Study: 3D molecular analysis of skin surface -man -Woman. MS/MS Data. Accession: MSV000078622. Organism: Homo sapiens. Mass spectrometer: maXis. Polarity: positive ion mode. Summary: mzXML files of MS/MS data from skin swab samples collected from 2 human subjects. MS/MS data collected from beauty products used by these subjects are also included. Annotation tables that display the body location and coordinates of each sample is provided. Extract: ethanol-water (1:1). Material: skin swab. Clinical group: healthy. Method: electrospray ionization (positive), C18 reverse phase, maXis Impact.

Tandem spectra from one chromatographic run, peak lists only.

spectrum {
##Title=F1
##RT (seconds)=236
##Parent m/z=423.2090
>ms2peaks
134.0697,65
182.9191,24
209.0804,57
219.0896,65
231.1324,24
236.0930,70
249.1471,60
281.1360,75
291.1667,60
293.1667,29
312.1177,73
317.2751,29
325.1527,84
331.1151,62
339.1989,100
341.2359,14
351.2032,63
360.2141,71
371.7408,36
387.2068,68
402.1815,73
403.2477,51
405.1801,65
409.0868,62
421.1669,71
421.2008,52
421.2345,63
421.2681,46
}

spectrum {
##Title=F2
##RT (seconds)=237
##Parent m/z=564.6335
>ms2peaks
133.0877,95
153.0569,70
183.0671,78
203.0334,73
249.1282,86
266.8160,88
278.0947,71
279.1609,71
279.8463,95
295.1018,76
303.1204,68
312.2689,71
327.1117,78
335.2026,90
336.1857,75
353.2273,83
355.1260,100
374.1464,70
374.2195,86
376.0695,97
385.2670,78
386.1190,92
470.7878,71
495.5740,88
504.9338,75
549.6915,75
556.0877,75
563.1110,76
}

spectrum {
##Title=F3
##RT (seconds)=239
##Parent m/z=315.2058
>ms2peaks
82.8896,10
141.0946,83
149.0583,70
156.1844,88
210.0425,100
211.1370,88
238.9851,70
255.0998,35
285.2281,50
295.2454,20
296.2481,37
299.2526,68
311.2886,33
}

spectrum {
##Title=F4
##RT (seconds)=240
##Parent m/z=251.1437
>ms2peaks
110.0859,44
120.0300,83
129.8774,50
158.9646,65
169.0601,17
177.0674,71
192.1067,40
193.9618,25
194.0006,44
201.9942,49
204.1436,29
207.0196,35
208.2181,75
219.1280,83
228.0510,21
232.0197,15
232.1107,93
233.0909,60
233.1554,68
235.1187,31
243.1747,64
248.8237,53
249.0121,40
249.0811,46
249.1482,100
249.1754,24
}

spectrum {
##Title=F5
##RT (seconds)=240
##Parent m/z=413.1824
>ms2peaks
100.9473,100
153.0594,83
184.8538,67
185.1299,59
203.0675,74
210.1637,67
222.0865,59
226.0570,68
251.1645,72
263.0880,65
265.7672,85
321.9675,78
326.8347,78
329.3108,52
336.1237,87
338.9717,39
353.0105,85
355.9891,56
360.1650,70
368.0973,67
383.1491,80
395.1846,59
397.1729,89
397.2562,17
410.2388,74
411.2080,65
411.3556,57
411.4084,81
}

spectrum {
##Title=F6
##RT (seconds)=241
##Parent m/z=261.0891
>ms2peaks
145.0288,73
145.1031,50
167.9753,79
175.0002,53
177.0913,98
181.0535,77
189.0903,68
189.9450,60
191.1894,48
198.0711,77
199.1424,42
199.9407,69
205.1372,37
206.0531,56
209.0546,63
211.0590,100
219.1163,87
225.0470,77
226.1589,76
231.1477,50
}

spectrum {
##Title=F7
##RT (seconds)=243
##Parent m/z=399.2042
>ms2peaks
118.0890,42
120.9146,70
147.8558,78
174.8555,37
197.1285,75
199.0806,63
222.1578,75
235.1097,100
235.1707,70
268.7244,56
273.2185,64
302.9924,85
322.1713,66
323.3081,10
325.0099,73
335.1797,47
335.2198,59
342.9623,49
363.2231,71
380.8158,68
397.1295,66
397.2287,68
397.2644,64
}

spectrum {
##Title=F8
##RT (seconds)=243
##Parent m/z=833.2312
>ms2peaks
137.0632,33
205.0501,35
207.0627,61
279.0814,29
311.1554,33
315.1274,29
339.1185,35
387.1718,30
417.1804,31
418.2419,47
421.0914,30
451.1701,32
492.0810,50
552.8176,34
618.7943,40
634.1043,48
644.6810,30
658.6760,33
688.9174,40
718.3862,30
749.9045,38
801.2535,57
804.2529,35
805.6588,34
809.4871,32
830.7945,36
831.2247,37
831.2799,100
}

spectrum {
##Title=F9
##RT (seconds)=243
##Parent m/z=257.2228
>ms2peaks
122.9669,79
195.1693,52
195.9986,86
197.1229,61
202.2037,77
205.0631,96
207.1171,73
235.1585,100
238.0633,71
238.1892,68
239.1606,61
241.1775,89
}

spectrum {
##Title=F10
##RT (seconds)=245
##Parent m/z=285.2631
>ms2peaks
118.8362,44
121.1006,48
139.0786,66
139.1115,51
157.9976,67
170.9750,55
175.0186,16
176.9668,45
180.0748,49
212.0082,66
220.0421,60
226.9405,82
227.1354,52
240.1216,67
245.2707,23
249.2194,82
251.0037,8
265.1869,49
265.2484,49
283.1516,74
283.1851,26
283.2570,100
}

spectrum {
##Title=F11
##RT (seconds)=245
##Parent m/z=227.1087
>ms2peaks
89.9487,74
99.9243,62
111.1197,59
113.8909,32
130.0884,66
135.0854,66
142.9823,60
145.9360,84
149.1239,64
167.1020,62
176.9932,47
177.0550,41
181.9515,47
183.0025,60
186.9576,100
186.9810,55
200.2361,66
201.1353,59
205.0943,88
207.1427,71
208.0430,74
210.1550,63
211.1254,52
219.1044,67
225.1075,99
225.1454,60
}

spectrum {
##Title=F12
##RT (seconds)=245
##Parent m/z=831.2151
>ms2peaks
103.0534,58
137.0561,55
190.9720,80
203.0703,52
211.0936,67
232.0712,51
233.0727,59
234.0702,50
234.1280,76
235.0881,50
248.0897,50
251.0730,60
261.0906,58
304.1745,50
357.0636,65
370.0852,51
437.5249,64
566.3077,50
610.2302,50
627.9553,50
670.1495,54
708.6795,70
743.3519,52
767.9173,54
802.4813,78
813.1935,89
813.7327,56
827.5277,100
}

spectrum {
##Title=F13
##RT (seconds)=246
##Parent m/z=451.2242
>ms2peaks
155.0921,68
172.1086,80
225.1096,75
229.1069,66
241.1062,93
261.1067,54
285.1205,90
303.0996,86
306.1768,69
335.1794,68
336.1747,63
337.8917,69
341.2396,66
349.1848,75
350.0406,100
383.7296,78
391.0576,53
391.2465,92
393.2161,78
401.1126,53
418.1887,53
434.2386,64
437.8496,80
444.2393,93
449.2006,85
449.2378,51
449.3062,69
451.2271,66
}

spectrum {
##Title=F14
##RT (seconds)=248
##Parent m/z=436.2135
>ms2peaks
147.0463,76
171.1025,76
177.0541,64
205.0830,62
209.0862,71
225.1633,100
238.0631,65
246.1284,85
257.1571,51
290.8138,91
310.3169,58
337.1898,62
347.2021,73
356.1280,75
373.2463,80
377.2205,95
379.1709,49
383.2036,53
392.0578,53
415.1301,65
415.2072,75
417.2492,53
418.2538,55
420.2707,55
430.8162,49
433.2607,56
434.2136,65
434.2926,56
}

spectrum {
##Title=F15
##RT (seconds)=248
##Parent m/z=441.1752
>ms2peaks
115.9665,41
133.0900,48
175.0449,44
209.0602,36
211.0936,60
220.0361,54
259.1809,55
289.0958,50
305.9854,31
312.0803,56
312.1247,46
329.9069,63
339.0742,50
340.1304,56
341.1844,7
355.1072,48
359.0291,29
364.1450,27
381.0797,38
383.0945,80
392.0420,49
392.1129,14
398.1570,62
416.1768,23
425.3444,60
439.2274,100
439.2915,43
}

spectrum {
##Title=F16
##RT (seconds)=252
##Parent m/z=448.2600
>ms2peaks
130.0430,66
133.0257,64
138.1414,64
156.0799,87
163.0472,67
167.0428,67
170.9775,57
173.0784,73
175.0369,73
195.1079,97
205.0914,69
233.1151,57
262.1075,69
307.2013,69
314.2164,55
318.2149,72
323.8088,69
348.1889,66
353.7397,92
365.1823,57
387.3045,58
405.2640,67
413.2063,100
427.3083,67
428.8769,75
433.2609,91
437.2334,60
445.2674,72
}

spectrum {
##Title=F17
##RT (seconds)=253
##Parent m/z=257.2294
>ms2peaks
105.0385,56
112.9966,58
123.0508,95
127.0830,44
170.0292,22
195.1637,59
204.1523,53
213.0468,52
215.1958,62
236.1145,100
237.8054,23
238.8776,59
239.1237,66
}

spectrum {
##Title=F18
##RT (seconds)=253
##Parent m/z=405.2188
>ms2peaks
117.0684,34
155.8713,28
171.0974,41
175.0397,29
187.1444,35
195.0637,37
209.0978,34
217.1413,31
261.1133,31
314.2061,27
315.0215,44
315.0850,42
317.0981,34
330.2071,41
347.1021,39
347.2097,35
348.9062,39
360.9662,29
366.0882,30
369.2284,40
370.2386,38
374.3083,29
387.2383,100
388.2388,65
403.0721,33
403.1760,37
403.2160,53
405.2142,33
}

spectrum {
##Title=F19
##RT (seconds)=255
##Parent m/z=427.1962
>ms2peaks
119.0424,23
123.0486,18
189.0165,14
195.0970,18
197.0140,22
206.9825,20
210.1205,23
227.1265,14
265.8647,16
266.1730,15
274.9283,19
297.2252,18
299.1530,24
309.1194,18
312.9693,18
315.1981,16
364.8063,16
365.1979,15
367.1475,16
374.8322,23
382.2307,18
384.1940,17
387.2149,17
409.2964,17
411.2352,16
425.1314,16
425.2448,100
425.2938,25
}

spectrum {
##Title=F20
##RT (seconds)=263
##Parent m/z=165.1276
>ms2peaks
96.0871,34
111.1181,100
121.1051,36
122.1034,38
134.0997,31
137.0584,24
138.1282,72
139.1349,23
147.0221,13
148.1050,31
}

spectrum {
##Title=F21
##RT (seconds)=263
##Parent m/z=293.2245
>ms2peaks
96.0812,16
98.0593,13
135.0091,9
135.0993,7
140.1083,15
141.1087,14
147.1235,14
160.0720,20
160.1349,100
162.0654,14
171.0842,16
217.0561,21
220.0420,17
253.9695,10
254.0266,7
266.0559,11
273.1854,16
273.2249,14
291.1463,15
}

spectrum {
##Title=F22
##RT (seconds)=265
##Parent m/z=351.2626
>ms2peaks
109.0694,85
162.1414,69
165.9644,80
167.0377,43
187.1170,55
209.1149,31
261.1130,22
277.2988,54
280.0760,40
287.1974,29
289.1431,65
307.2501,52
331.2527,40
337.1093,78
349.1572,49
349.1996,100
349.2331,54
}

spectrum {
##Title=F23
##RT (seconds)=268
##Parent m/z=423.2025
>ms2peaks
102.0720,59
178.0219,55
203.1384,67
226.1259,72
227.1954,55
245.1491,59
269.1321,81
283.0679,97
288.9166,67
313.2015,95
336.2149,81
341.9753,79
347.0316,40
350.0854,72
357.1577,64
357.2404,97
363.1622,38
375.6993,95
375.7456,78
377.2012,64
403.2477,72
405.9576,62
409.2076,52
415.1058,55
419.1660,33
420.2516,66
421.2568,60
421.2837,100
}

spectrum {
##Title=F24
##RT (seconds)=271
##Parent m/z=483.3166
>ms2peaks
167.0739,93
233.1793,81
241.1003,57
247.0661,100
251.0260,67
276.1572,50
291.2146,72
293.1637,50
295.1910,98
299.1289,74
307.2645,37
353.2202,78
373.0161,65
404.1157,69
404.3198,70
407.7963,67
407.9731,74
420.3976,70
422.1130,56
423.2380,69
426.3427,61
445.0959,78
456.5457,65
466.2313,52
469.8605,57
480.2715,87
480.3277,94
481.2651,57
}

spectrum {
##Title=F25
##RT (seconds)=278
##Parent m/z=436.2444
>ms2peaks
123.0466,77
166.0264,61
181.9922,60
205.1148,49
261.0333,100
287.1577,65
312.2310,67
313.2022,56
319.0541,84
335.1802,33
346.9767,65
351.2003,67
365.2213,61
379.1446,88
384.9594,79
390.9641,40
395.2132,60
395.3873,26
397.1738,28
399.2466,84
411.2479,72
416.3361,40
426.0804,61
430.9163,30
432.8103,75
433.2534,44
434.2231,56
434.2674,54
}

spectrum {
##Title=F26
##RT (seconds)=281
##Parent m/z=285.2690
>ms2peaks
95.0893,64
110.9543,42
117.0966,36
147.1166,66
158.9749,31
171.1471,48
183.0164,40
183.1741,55
187.1474,73
205.0150,49
215.2019,69
227.1089,56
240.2319,100
241.2345,25
245.1901,41
247.2353,50
251.2029,8
255.2147,45
255.9942,55
270.1096,63
270.1718,25
283.1473,45
}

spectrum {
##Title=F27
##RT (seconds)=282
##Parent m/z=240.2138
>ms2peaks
123.1172,100
136.9841,69
137.9968,75
139.0483,67
156.9516,94
204.9152,98
212.1013,50
214.0212,85
215.1201,60
220.9999,46
}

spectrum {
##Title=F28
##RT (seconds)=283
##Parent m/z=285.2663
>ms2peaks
107.0899,76
125.0990,52
133.9871,63
135.1158,58
137.1286,50
138.8513,10
161.0742,66
163.1594,82
163.9330,77
165.1685,53
171.1991,29
199.0163,48
201.1922,45
216.2014,61
237.0024,77
240.2373,65
243.2324,77
247.2478,100
265.1841,45
283.1460,58
}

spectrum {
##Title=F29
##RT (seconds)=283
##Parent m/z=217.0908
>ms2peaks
126.9777,98
157.1037,74
169.0190,100
174.9662,38
176.9353,66
176.9777,79
194.1867,70
214.9976,19
215.0559,91
215.1698,72
}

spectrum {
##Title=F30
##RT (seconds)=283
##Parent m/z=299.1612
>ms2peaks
98.0654,38
98.1167,9
111.0843,28
115.0770,41
125.1324,31
140.1109,42
170.1255,45
208.1840,24
211.0709,34
216.1516,26
223.9323,16
234.0919,42
237.1587,38
237.1863,32
239.2405,32
240.2360,46
242.0841,29
249.9649,38
252.1625,28
257.2520,100
259.2455,31
263.1142,32
282.1050,38
297.2016,39
}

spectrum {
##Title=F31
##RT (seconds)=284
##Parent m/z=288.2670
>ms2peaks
104.9632,36
106.0751,43
106.0895,33
108.9159,27
109.0988,27
113.0644,33
117.0729,29
144.1010,29
160.1245,37
174.2064,25
175.8808,29
186.1117,27
191.0302,32
193.8985,32
199.0248,34
227.0999,35
231.0936,30
231.1209,28
238.0022,31
241.2365,34
244.2656,26
244.9005,24
248.0934,27
259.1527,26
264.0092,32
270.2830,32
273.2172,100
286.2880,73
}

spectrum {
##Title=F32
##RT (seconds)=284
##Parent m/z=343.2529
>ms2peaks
94.1061,8
105.0385,12
112.9883,12
151.0110,11
164.0860,6
176.0313,7
204.9381,14
209.0175,12
214.0329,9
223.0280,11
236.0507,9
240.2336,100
241.2379,14
242.2451,12
251.9509,8
265.1939,12
269.0152,15
282.9714,9
299.0329,12
300.9009,9
301.7334,7
323.1547,11
324.2324,8
327.1916,10
340.2082,4
340.6929,14
341.1154,11
341.2741,29
}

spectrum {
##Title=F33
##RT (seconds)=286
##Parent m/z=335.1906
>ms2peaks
108.0394,77
143.1113,91
167.0794,93
168.0763,84
182.0003,79
231.8325,11
244.9006,77
244.9972,65
249.2012,11
259.0344,81
274.0816,12
275.0774,53
279.1020,68
290.7535,79
291.0420,82
296.2626,75
302.8269,93
303.1663,21
333.1652,61
333.1921,100
333.2451,98
}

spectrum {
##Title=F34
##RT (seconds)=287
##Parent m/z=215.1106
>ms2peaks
104.0499,100
105.0600,87
106.0670,69
125.9842,94
131.0073,73
144.0029,79
183.0865,65
185.0925,90
187.1203,75
197.1569,90
198.0324,40
202.1277,67
213.0909,90
213.1345,100
}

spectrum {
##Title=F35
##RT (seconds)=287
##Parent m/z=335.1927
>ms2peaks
131.0027,59
177.8366,90
184.0193,65
208.9026,53
230.0695,19
242.1617,78
244.9972,57
270.0314,41
273.2553,28
275.1302,54
277.2135,66
278.1818,82
281.1602,59
281.9783,62
333.1694,53
333.2087,100
}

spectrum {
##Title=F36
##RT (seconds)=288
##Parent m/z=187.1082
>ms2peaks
110.9816,16
113.9676,84
115.0707,73
135.0603,98
144.0721,86
156.0679,94
161.1299,55
163.9408,76
177.0069,100
179.1391,12
185.1520,69
}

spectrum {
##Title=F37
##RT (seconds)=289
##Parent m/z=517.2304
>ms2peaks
163.0527,70
186.8917,100
207.0659,64
213.0879,64
223.9979,71
240.9122,55
249.1508,68
251.7615,71
271.0917,56
286.1941,64
291.1165,68
317.1660,68
356.2340,50
389.1995,55
419.2402,65
427.0544,68
459.9926,50
461.2055,50
462.9507,73
472.6690,70
485.0531,65
494.2206,52
502.3449,59
503.3400,52
515.2539,68
515.3246,52
515.3845,61
515.4437,68
}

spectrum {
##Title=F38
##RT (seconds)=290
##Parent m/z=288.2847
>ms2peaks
112.0807,19
114.8851,14
125.1636,14
125.8614,22
144.1080,12
151.0110,14
160.1363,12
205.0294,13
225.9649,9
227.1690,14
228.1207,10
241.1656,14
254.1955,13
269.1916,13
273.2125,12
286.2211,11
286.2903,15
288.2890,100
}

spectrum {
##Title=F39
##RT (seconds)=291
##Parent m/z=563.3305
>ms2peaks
104.0621,49
160.9280,47
165.9291,37
176.0684,54
207.0746,37
228.1268,42
280.2601,48
293.1438,45
303.1871,38
328.2221,44
330.9460,52
361.1902,44
371.1499,71
399.2072,44
426.8985,53
430.9083,40
438.8717,47
441.1257,40
451.0021,43
469.9218,47
496.1959,55
510.3425,67
533.2738,41
547.3676,45
560.2961,45
560.4338,43
561.1030,42
561.3386,100
}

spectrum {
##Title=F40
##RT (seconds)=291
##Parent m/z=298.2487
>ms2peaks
107.0900,38
141.1258,32
150.9720,15
151.0722,34
211.1607,42
214.9220,37
217.0392,32
239.0073,19
239.1550,14
239.2368,44
243.1785,34
249.0034,36
253.9481,34
257.2121,21
257.2499,64
257.7421,14
268.2620,26
270.1033,41
278.1952,35
279.2350,33
280.1035,42
280.2599,100
281.2637,37
282.8177,17
290.0347,31
296.2935,36
}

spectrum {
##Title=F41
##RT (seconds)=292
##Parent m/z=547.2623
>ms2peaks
105.0734,62
150.9769,69
163.1113,75
177.1182,61
178.0675,89
212.0088,59
227.1331,56
250.9099,62
255.0624,88
282.2123,69
300.9598,89
325.9764,58
339.2549,56
357.2640,59
359.2263,64
376.0244,62
385.2096,66
414.1386,69
417.1488,91
429.2164,66
478.0622,72
485.1498,59
486.2287,67
517.1802,100
527.5085,64
529.3201,72
537.0209,94
545.3242,62
}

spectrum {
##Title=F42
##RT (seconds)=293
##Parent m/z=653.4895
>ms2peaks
197.0450,27
209.1614,23
223.1053,25
258.0519,35
261.8892,21
270.9803,21
316.0152,18
338.2675,100
339.2698,23
340.1348,34
342.1085,30
348.2567,20
365.1300,18
366.8774,17
393.2337,25
451.1877,37
454.8853,21
471.0480,26
494.3223,27
516.5691,20
519.8079,28
521.2062,24
535.9696,21
563.3201,25
589.1757,17
595.1609,26
637.7585,21
651.3940,18
}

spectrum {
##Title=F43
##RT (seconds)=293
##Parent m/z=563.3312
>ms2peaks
98.9700,63
121.0702,67
234.9605,53
248.0997,65
260.9208,56
277.0775,47
305.1790,82
337.1577,56
338.2694,88
340.2816,77
349.2080,88
371.1050,63
378.2462,49
379.0826,100
392.0862,70
394.2406,60
403.0768,74
436.8061,49
439.2091,72
465.2742,77
500.2552,60
503.3979,65
506.9626,96
527.3848,84
545.2137,67
547.9399,56
560.3627,81
561.3372,70
}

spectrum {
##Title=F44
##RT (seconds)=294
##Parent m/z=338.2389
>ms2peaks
111.0801,85
135.0025,51
159.1405,24
206.0734,53
207.9630,38
209.1182,62
222.0454,78
228.0965,47
277.1669,36
300.1661,60
303.2943,51
313.2126,100
318.1802,47
}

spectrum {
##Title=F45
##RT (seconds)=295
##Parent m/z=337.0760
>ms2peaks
183.0461,45
189.1757,39
212.1479,32
242.2547,42
242.9179,37
260.9885,28
265.1585,42
294.2317,17
297.2774,18
299.2707,27
303.9777,21
323.8279,28
334.2849,26
335.0748,16
335.1878,100
335.2196,53
}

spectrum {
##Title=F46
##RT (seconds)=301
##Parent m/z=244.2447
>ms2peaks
93.8882,100
111.8575,88
130.0819,71
162.9816,77
171.1029,77
172.1065,62
225.1460,79
226.1743,32
242.1740,57
}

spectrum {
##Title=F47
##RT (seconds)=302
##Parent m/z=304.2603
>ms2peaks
89.9074,33
98.9741,22
98.9899,24
137.0588,33
170.0607,27
172.0987,24
217.0890,26
226.2013,37
228.0396,31
234.2322,37
238.2511,34
256.0166,29
256.2601,27
257.2695,16
259.8837,14
261.1074,22
261.1910,32
262.2018,4
268.2636,44
269.2471,16
286.2748,100
287.1140,23
287.2758,24
}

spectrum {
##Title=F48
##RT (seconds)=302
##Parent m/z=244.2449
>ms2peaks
107.9835,73
156.1700,23
156.1898,84
168.0375,86
171.1237,37
187.0523,100
204.1271,75
214.0884,84
224.1618,66
240.1315,54
242.2794,66
}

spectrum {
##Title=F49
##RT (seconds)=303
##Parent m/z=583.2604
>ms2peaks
178.1339,84
240.0236,76
253.9417,97
275.1302,74
279.1884,88
282.8645,62
302.2281,43
327.2854,83
336.7013,67
338.8554,100
341.2626,72
341.9173,33
372.9590,45
391.9879,40
397.1185,50
399.0480,81
448.9547,60
489.1993,55
511.1473,76
519.0010,95
522.1655,67
526.4806,57
529.4023,34
544.1691,48
564.3789,60
565.3768,55
581.3196,31
581.3820,45
}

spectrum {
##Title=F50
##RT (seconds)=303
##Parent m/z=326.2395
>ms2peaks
98.9899,94
106.0793,73
111.8575,10
112.8890,86
125.1302,54
135.1228,44
138.0296,29
181.1182,57
188.0197,52
208.8336,46
228.9811,17
245.0999,71
265.1422,62
268.2913,100
269.2863,54
285.2793,54
286.2851,76
291.1901,62
300.1422,67
303.2841,71
307.2545,60
308.1691,67
310.2686,71
324.1215,62
}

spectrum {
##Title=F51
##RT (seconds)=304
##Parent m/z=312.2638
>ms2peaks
116.9202,83
117.8559,64
183.1350,48
183.9843,45
216.8839,36
217.9755,70
221.0298,56
227.8714,62
251.1653,39
251.9543,62
257.1483,48
258.8359,61
271.0199,66
272.1972,72
293.1677,55
301.7198,9
310.2779,100
}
